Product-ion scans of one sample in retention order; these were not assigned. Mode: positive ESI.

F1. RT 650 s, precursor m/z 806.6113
>25%: [184.0734, 806.6000, 804.5972, 226.9489, 325.1656, 185.0752, 775.5758, 406.9526, 256.2664, 389.2464, 748.4214, 135.1136, 804.6612, 507.2866]

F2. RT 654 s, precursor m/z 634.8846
>25%: [226.9497, 158.9624]
<25%: [294.9379, 227.9549, 476.3647, 352.2175, 123.0366, 382.3780, 407.2371, 282.1357, 227.0266, 295.1855, 430.9362, 231.1387]

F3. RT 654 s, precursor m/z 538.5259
>25%: [264.2685, 265.2659, 282.2772]
<25%: [252.2685, 256.2600, 252.2941, 257.2656, 283.1456, 484.5390, 311.2914, 121.0985, 252.1424, 133.9784, 107.8837]

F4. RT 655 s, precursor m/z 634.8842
>25%: [226.9505]
<25%: [158.9620, 362.9340, 294.9353, 631.5331, 104.1101, 125.1081, 499.3972, 498.2644, 207.1027, 284.2413, 231.0966, 559.4855, 357.2036]

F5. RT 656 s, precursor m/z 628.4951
>25%: [560.4970, 561.5021]
<25%: [560.5472, 311.2901, 625.6328, 628.4919, 197.7647, 356.3621, 626.3320, 501.4811, 180.1032, 519.4267, 253.1448, 354.9030]

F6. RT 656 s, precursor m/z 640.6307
>25%: [637.4211, 106.9644, 181.1216, 434.9094, 625.8194, 523.5326, 359.2967, 443.3159, 569.4562, 283.2529, 356.3395, 638.6203, 358.3435, 395.1349]

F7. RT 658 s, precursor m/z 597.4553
>25%: [312.3282, 595.5735, 226.9528, 271.1796, 311.2914, 594.5867, 296.1534, 339.3654, 339.2271, 157.0955, 226.8467, 238.1243, 359.2360, 534.5433]

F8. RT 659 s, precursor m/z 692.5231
>25%: [689.4951, 690.5012, 226.9478, 621.5323, 560.5066, 216.9174]
<25%: [193.0741, 399.3484, 621.6114, 158.9572, 307.1449, 373.1659, 629.5029, 107.9664]

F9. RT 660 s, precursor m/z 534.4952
>25%: [226.9451, 264.2651, 532.3935, 282.2745, 263.1206, 471.5064, 188.1588, 417.3738, 231.9286, 433.3218, 252.2628, 279.1702, 437.3513, 479.5041]

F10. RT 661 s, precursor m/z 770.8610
>25%: [226.9506, 362.9267, 430.9103]
<25%: [294.9389, 363.9263, 226.9942, 431.9203, 303.2332, 498.9046, 119.0848, 133.1190, 235.1388, 319.2181, 619.5305]

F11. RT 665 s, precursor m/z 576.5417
>25%: [226.9474, 284.2862, 274.2674, 573.5210, 147.1130, 331.2544, 193.0822, 275.2488, 119.0866, 374.9875, 96.0881, 203.1796, 338.2632, 274.2458]

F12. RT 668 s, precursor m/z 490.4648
>25%: [490.4619, 226.9519, 122.9511, 488.3398, 256.7565, 426.2438, 331.1547, 418.2984, 247.2062, 305.1903, 216.9290, 301.1661, 366.9348, 488.4216]

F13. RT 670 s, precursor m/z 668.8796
>25%: [226.9499, 666.6420, 666.4664, 430.9164, 363.9344, 254.1558, 159.1191, 216.9200, 666.7363, 311.2868, 398.3009, 570.8535, 362.9210, 465.2576]

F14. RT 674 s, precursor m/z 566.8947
>25%: [226.9500, 158.9640]
<25%: [227.9483, 228.9521, 383.2102, 283.2623, 471.1388, 372.1633, 162.0117, 284.2949, 362.9205, 564.3805, 547.3471, 225.0821]

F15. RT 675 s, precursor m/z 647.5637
>25%: [647.5607, 135.0048, 226.9490, 276.9315, 645.4449, 400.8563, 122.9770, 158.9632, 379.9394, 106.9458, 548.8007, 242.9240, 292.1792, 435.8967]

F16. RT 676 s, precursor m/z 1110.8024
>25%: [226.9481, 702.8567, 430.9090, 838.8463, 453.4387, 498.8988, 512.8838, 444.2881, 834.7692, 450.2908]
<25%: [420.8885, 702.9434, 159.9630, 566.8947]

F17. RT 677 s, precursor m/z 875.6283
>25%: [226.9502, 217.1018, 875.6204, 566.8932, 155.1076, 620.3804, 430.9134, 619.3768, 362.9290, 441.2664, 173.1988, 216.1295, 465.2097, 810.6268]

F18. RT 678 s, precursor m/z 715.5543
>25%: [647.5595, 648.5640]
<25%: [325.2717, 307.3130, 713.4068, 339.2925, 509.1346, 226.9460, 263.1277, 226.8383, 712.6726, 191.9376, 203.0670, 243.9443]

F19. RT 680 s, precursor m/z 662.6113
>25%: [662.6058, 226.9492, 523.4746, 660.5537, 520.5070, 175.1441, 223.1272, 553.3218, 241.2011, 264.2647, 331.1543, 540.4750, 568.4752, 366.9166]

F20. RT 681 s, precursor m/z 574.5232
>25%: [574.5149, 158.9591, 294.3116, 253.1827, 404.7006, 511.4070, 362.1146, 555.5030, 515.4812, 501.7422, 572.3359]
<25%: [345.9893, 379.2344, 571.3609]

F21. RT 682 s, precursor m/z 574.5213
>25%: [574.5129, 371.1558]
<25%: [226.9519, 322.1705, 243.9452, 221.1377, 371.0370, 329.1877, 157.0782, 191.1033, 205.1922, 516.4031, 216.8669, 240.2070]

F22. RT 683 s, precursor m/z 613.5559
>25%: [613.5505, 312.3311, 610.4506, 177.0785, 158.9689, 582.8907, 359.3307, 95.0830, 284.9930, 311.2886, 611.4864, 307.2324, 393.1567, 569.1953]

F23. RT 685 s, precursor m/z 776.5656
>25%: [385.2753, 226.9513, 364.9362, 387.2910, 184.0819]
<25%: [776.5599, 362.9305, 118.1208, 294.9411, 303.1879, 386.2792, 187.1512, 121.0964, 341.3033]

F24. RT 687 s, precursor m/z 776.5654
>25%: [226.9573, 386.2765, 385.2735, 392.2889, 134.9979, 387.2930, 362.9551, 640.4219, 107.0857, 264.9272, 277.8326, 497.2877, 644.5912, 307.3005]

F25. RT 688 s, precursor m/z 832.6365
>25%: [362.9267, 832.6255, 498.8863, 226.9498, 294.9570, 566.8879, 770.4772, 430.9146, 167.9748, 173.0757, 363.9186, 770.5876, 829.6968, 325.3127]

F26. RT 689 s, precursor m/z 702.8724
>25%: [226.9515, 362.9261]
<25%: [430.9186, 158.9653, 294.9364, 227.9562, 634.5628, 700.5361, 450.2743, 192.1525, 435.3124, 700.6835, 556.2260, 233.1149]

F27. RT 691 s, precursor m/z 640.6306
>25%: [640.6238, 311.2890]
<25%: [226.9462, 356.3622, 450.8782, 599.4885, 238.1096, 157.9796, 470.1051, 578.5826, 312.2873, 362.9182, 447.9010, 579.0325]

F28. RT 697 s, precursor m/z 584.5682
>25%: [283.2612, 311.2902, 107.9667, 545.4524, 226.9494, 297.2779, 209.9118, 326.3399, 187.1403, 552.4284, 242.9219, 517.3263, 581.4039, 311.0025]

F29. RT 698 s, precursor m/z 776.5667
>25%: [226.9515, 385.2719, 184.0722, 387.2886, 420.9093, 163.0748, 184.0918, 135.1138, 735.5389, 774.6520, 95.0851, 295.3179, 392.2876, 677.6580]

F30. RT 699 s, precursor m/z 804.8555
>25%: [226.9483, 362.9185, 702.8516, 392.3011, 802.6918, 634.9075, 468.9361, 534.8794, 572.4976, 158.9637, 638.6064, 639.5919, 738.8100]
<25%: [638.8427]

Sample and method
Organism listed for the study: Bryozoan and Tunicates
Instrument: maXis
Study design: Extracts of bryozoan and tunicate invertebrates from a reef were profiled by UPLC-MS/MS for molecular networking.
Preparation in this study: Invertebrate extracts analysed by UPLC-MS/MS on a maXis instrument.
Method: UPLC-MS/MS, maXis
Material: invertebrate extract (bryozoan or tunicate)
Project: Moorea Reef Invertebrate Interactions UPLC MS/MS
